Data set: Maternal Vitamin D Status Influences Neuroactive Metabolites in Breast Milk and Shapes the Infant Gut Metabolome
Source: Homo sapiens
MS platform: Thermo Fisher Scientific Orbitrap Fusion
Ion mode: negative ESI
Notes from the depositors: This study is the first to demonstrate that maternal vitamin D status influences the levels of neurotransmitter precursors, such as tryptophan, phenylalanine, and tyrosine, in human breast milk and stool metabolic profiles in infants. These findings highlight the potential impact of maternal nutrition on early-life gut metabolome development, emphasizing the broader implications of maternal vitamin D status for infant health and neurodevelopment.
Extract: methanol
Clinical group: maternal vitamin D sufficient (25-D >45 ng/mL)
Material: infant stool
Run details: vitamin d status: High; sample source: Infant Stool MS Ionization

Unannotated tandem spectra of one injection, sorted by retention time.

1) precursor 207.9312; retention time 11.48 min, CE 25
m/z 101.9407 (6)  202.0504 (8)  202.0788 (100)  202.1011 (10)

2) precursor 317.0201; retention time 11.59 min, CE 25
m/z 168.9832 (7)  202.0788 (100)  202.1012 (10)  271.0153 (15)

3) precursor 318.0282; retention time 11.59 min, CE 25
m/z 118.9923 (8)  168.9893 (24)  202.0500 (8)  202.0788 (100)  202.1012 (9)  271.0150 (6)

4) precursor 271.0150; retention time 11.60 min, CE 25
m/z 168.9831 (11)  202.0501 (8)  202.0788 (100)  202.1012 (9)  202.8887 (4)  271.0151 (5)

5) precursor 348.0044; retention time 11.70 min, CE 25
m/z 101.9406 (4)  145.9306 (9)  202.0441 (5)  202.0788 (100)  202.1011 (9)  202.1078 (4)

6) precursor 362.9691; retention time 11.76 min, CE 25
m/z 118.9923 (5)  168.9893 (14)  202.0501 (8)  202.0788 (100)  202.1013 (10)  318.9800 (15)

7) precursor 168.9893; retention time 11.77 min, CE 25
m/z 51.8714 (4)  57.1417 (4)  69.0081 (4)  76.4252 (4)  88.7211 (4)  135.4164 (4)  168.9893 (100)

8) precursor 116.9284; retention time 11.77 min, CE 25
m/z 73.0291 (17)  99.9255 (49)  116.9282 (100)

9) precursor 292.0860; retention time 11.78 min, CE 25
m/z 120.0123 (9)  202.0504 (7)  202.0788 (100)  202.1012 (11)

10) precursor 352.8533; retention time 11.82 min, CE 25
m/z 202.0500 (8)  202.0788 (100)  202.1011 (10)

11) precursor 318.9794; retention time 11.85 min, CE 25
m/z 118.9923 (14)  168.9893 (37)  202.0788 (100)  202.1011 (12)  202.1074 (4)  202.1138 (5)  318.9797 (31)

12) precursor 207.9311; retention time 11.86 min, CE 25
m/z 101.9407 (9)  145.9306 (6)  202.0788 (100)  202.1010 (9)  202.1075 (5)

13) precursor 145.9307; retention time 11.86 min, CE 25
m/z 62.9995 (26)  66.9533 (27)  81.9143 (28)  83.0498 (91)  101.0605 (100)  102.0557 (36)  128.0352 (33)  139.0078 (31)

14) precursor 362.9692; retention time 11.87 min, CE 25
m/z 168.9893 (15)  202.0788 (100)  202.1012 (10)  202.1074 (5)  318.9801 (12)

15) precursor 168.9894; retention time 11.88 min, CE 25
m/z 104.0097 (4)  134.0844 (5)  136.9539 (4)  168.9893 (100)

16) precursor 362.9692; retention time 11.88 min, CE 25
m/z 168.9893 (9)  202.0788 (100)  202.1012 (11)  202.1073 (5)  202.8866 (5)  318.9800 (6)

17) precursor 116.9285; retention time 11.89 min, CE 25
m/z 73.0291 (16)  99.9255 (49)  116.9282 (100)

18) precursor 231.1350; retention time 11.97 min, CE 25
m/z 202.0499 (9)  202.0788 (100)  202.1010 (10)

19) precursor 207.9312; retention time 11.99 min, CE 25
m/z 101.9406 (6)  145.9308 (4)  202.0504 (8)  202.0788 (100)  202.1011 (11)

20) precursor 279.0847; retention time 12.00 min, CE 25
m/z 100.0037 (4)  134.0470 (4)  160.0264 (18)  202.0501 (9)  202.0788 (100)  202.1012 (11)

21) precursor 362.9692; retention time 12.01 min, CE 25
m/z 118.9922 (5)  168.9893 (14)  202.0498 (9)  202.0788 (100)  202.1013 (10)  318.9801 (11)

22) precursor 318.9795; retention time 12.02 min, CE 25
m/z 118.9923 (17)  168.9893 (43)  202.0496 (7)  202.0788 (100)  202.1013 (12)  318.9797 (30)

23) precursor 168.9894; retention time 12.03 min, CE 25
m/z 85.9206 (3)  99.9287 (4)  119.1223 (4)  150.9398 (7)  157.1009 (4)  168.9893 (100)

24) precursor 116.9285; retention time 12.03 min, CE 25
m/z 59.0135 (2)  73.0290 (16)  99.9255 (44)  116.9282 (100)

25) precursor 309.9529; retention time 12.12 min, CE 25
m/z 202.0501 (8)  202.0788 (100)  202.1010 (10)  219.9577 (8)

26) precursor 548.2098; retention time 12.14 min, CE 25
m/z 202.0501 (8)  202.0788 (100)  202.1012 (10)

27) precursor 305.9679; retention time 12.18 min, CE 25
m/z 202.0505 (7)  202.0788 (100)  202.1011 (10)  202.1076 (4)

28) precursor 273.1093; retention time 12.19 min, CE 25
m/z 157.0980 (11)  202.0433 (4)  202.0788 (100)  202.1010 (10)  202.1079 (5)  273.1095 (7)

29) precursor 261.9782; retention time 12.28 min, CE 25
m/z 101.9407 (14)  114.0556 (4)  145.9306 (21)  202.0500 (8)  202.0788 (100)  202.1013 (10)  202.1139 (5)

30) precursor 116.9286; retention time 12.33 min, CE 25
m/z 71.0498 (100)  73.0291 (5)  99.9255 (14)  116.9283 (31)

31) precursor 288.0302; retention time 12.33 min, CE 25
m/z 171.9828 (10)  202.0788 (100)  202.1011 (10)  202.1075 (4)  229.0169 (7)  244.0405 (14)  288.0305 (6)

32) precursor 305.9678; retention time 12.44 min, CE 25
m/z 146.9385 (5)  202.0504 (7)  202.0788 (100)  202.1010 (10)

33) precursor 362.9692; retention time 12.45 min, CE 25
m/z 118.9923 (4)  168.9893 (17)  202.0433 (6)  202.0788 (100)  202.1011 (10)  202.1078 (4)  318.9799 (12)

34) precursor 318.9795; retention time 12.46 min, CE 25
m/z 118.9924 (19)  168.9893 (46)  202.0435 (6)  202.0788 (100)  202.1011 (12)  202.1075 (5)  318.9799 (34)

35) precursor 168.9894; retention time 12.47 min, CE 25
m/z 69.0276 (3)  77.0023 (4)  134.1465 (3)  168.9893 (100)

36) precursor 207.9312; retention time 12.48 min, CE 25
m/z 101.9405 (6)  145.9307 (5)  202.0788 (100)  202.1010 (10)

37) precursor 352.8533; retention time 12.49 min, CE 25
m/z 146.9384 (4)  202.0435 (7)  202.0788 (100)  202.1012 (10)  202.1076 (6)

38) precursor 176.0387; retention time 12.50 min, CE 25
m/z 84.0452 (62)  97.0267 (31)  98.0244 (100)  128.0351 (43)  146.9610 (42)  176.0387 (78)

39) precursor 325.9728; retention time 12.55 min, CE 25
m/z 145.9307 (5)  202.0442 (4)  202.0788 (100)  202.1012 (11)  202.1074 (4)

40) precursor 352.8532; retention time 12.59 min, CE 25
m/z 146.9386 (5)  202.0499 (7)  202.0788 (100)  202.1012 (9)

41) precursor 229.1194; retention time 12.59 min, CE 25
m/z 116.0714 (6)  143.1188 (4)  202.0500 (10)  202.0788 (100)  202.1012 (10)  202.1136 (5)

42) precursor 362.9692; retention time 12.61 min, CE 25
m/z 118.9923 (5)  168.9893 (13)  202.0499 (9)  202.0788 (100)  202.1012 (9)  318.9799 (16)

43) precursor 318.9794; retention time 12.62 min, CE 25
m/z 118.9924 (15)  168.9893 (40)  202.0788 (100)  202.1012 (11)  202.1075 (5)  202.1137 (4)  318.9797 (29)

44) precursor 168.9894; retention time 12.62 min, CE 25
m/z 150.9261 (4)  150.9342 (4)  150.9417 (5)  153.0438 (4)  168.9893 (100)

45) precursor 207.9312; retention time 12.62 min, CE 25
m/z 101.9406 (8)  145.9306 (6)  202.0788 (100)  202.1011 (11)

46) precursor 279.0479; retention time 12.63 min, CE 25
m/z 64.9520 (5)  116.0173 (6)  150.0051 (10)  202.0499 (9)  202.0788 (100)  202.1009 (9)

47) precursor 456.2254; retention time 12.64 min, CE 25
m/z 154.0622 (30)  202.0500 (9)  202.0788 (100)  202.1011 (11)

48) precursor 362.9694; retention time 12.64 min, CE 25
m/z 118.9923 (4)  168.9893 (11)  202.0442 (4)  202.0788 (100)  202.1011 (10)  202.1075 (4)  318.9800 (12)

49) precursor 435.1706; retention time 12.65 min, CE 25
m/z 202.0788 (100)  202.1012 (10)  202.1075 (4)  314.1515 (8)

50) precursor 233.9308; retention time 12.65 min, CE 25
m/z 143.9353 (4)  202.0788 (100)  202.1012 (9)  202.1075 (5)  202.8877 (4)

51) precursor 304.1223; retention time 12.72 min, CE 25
m/z 202.0788 (100)  202.1010 (9)  202.1078 (5)  214.0173 (5)  217.0902 (6)  304.1228 (11)

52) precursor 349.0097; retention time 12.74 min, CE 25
m/z 145.9306 (8)  202.0502 (7)  202.0788 (100)  202.1011 (10)

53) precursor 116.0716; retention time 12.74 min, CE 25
m/z 99.9255 (52)  116.0714 (100)

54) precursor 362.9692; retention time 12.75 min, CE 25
m/z 118.9923 (5)  168.9893 (14)  202.0499 (9)  202.0788 (100)  202.1012 (10)  318.9800 (12)

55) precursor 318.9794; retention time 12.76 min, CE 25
m/z 118.9923 (19)  168.9893 (46)  202.0788 (100)  202.1011 (11)  202.1075 (5)  202.1136 (4)  318.9798 (35)

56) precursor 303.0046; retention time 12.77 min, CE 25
m/z 202.0498 (8)  202.0788 (100)  202.1012 (9)

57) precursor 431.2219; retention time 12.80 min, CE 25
m/z 120.0122 (59)  202.0502 (10)  202.0788 (100)  202.1010 (9)  288.1279 (19)

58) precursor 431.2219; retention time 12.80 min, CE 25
m/z 120.0122 (34)  202.0788 (100)  202.1013 (10)  202.1073 (5)  288.1279 (8)

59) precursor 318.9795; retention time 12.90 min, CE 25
m/z 118.9923 (21)  168.9893 (50)  202.0434 (5)  202.0788 (100)  202.1012 (9)  202.1078 (5)  318.9800 (33)

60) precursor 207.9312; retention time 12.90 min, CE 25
m/z 101.9407 (10)  117.9356 (5)  145.9307 (6)  202.0788 (100)  202.1012 (10)  202.1074 (4)

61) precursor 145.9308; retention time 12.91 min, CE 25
m/z 52.0137 (31)  83.0499 (100)  101.0604 (90)  102.0558 (69)  109.8958 (39)  132.9728 (32)

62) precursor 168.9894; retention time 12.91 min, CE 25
m/z 51.2443 (3)  53.5062 (3)  55.3653 (4)  57.3378 (3)  63.9539 (3)  66.1617 (3)  70.1678 (3)  73.5943 (3)  81.3517 (3)  98.8268 (4)  100.1690 (3)  108.4079 (3)  118.8628 (3)  168.9893 (100)

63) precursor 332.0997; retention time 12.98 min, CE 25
m/z 202.0439 (6)  202.0499 (5)  202.0788 (100)  202.1012 (9)  202.1075 (5)  332.1002 (4)

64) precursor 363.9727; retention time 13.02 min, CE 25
m/z 136.0767 (4)  138.0559 (14)  168.9893 (12)  202.0788 (100)  202.1008 (10)  202.1075 (4)  257.1298 (35)  258.1331 (6)  318.9799 (10)  345.1089 (6)

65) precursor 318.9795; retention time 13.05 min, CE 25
m/z 118.9924 (19)  168.9893 (48)  202.0788 (100)  202.0960 (13)  202.1010 (10)  202.1074 (5)  318.9797 (33)

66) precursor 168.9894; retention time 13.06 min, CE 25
m/z 55.8945 (4)  123.0808 (4)  150.9411 (4)  168.9893 (100)

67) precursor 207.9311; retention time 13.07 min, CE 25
m/z 101.9407 (9)  117.9356 (5)  145.9306 (7)  202.0788 (100)  202.1011 (10)  202.1075 (4)

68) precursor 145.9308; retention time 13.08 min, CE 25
m/z 72.9730 (42)  74.9166 (43)  83.0499 (68)  101.0606 (100)  102.0558 (66)

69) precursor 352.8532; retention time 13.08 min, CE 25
m/z 146.9384 (4)  202.0442 (5)  202.0505 (6)  202.0788 (100)  202.1011 (10)

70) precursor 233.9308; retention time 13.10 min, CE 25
m/z 99.9453 (5)  143.9353 (6)  202.0380 (5)  202.0504 (7)  202.0788 (100)  202.1011 (10)  202.8868 (5)

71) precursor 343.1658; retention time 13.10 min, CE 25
m/z 202.0788 (100)  202.1011 (10)  202.1075 (5)

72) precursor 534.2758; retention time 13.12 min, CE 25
m/z 202.0498 (7)  202.0788 (100)  202.1012 (8)  232.1126 (19)  257.1661 (9)

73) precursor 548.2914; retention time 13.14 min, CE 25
m/z 124.0765 (5)  202.0436 (5)  202.0788 (100)  202.1013 (11)  202.1074 (4)  246.1284 (22)  257.1661 (8)

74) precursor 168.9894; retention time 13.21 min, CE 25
m/z 51.4308 (3)  65.4893 (3)  66.4647 (4)  89.6079 (4)  96.7096 (3)  108.5320 (4)  116.0619 (4)  124.0030 (3)  165.2526 (3)  168.9893 (100)
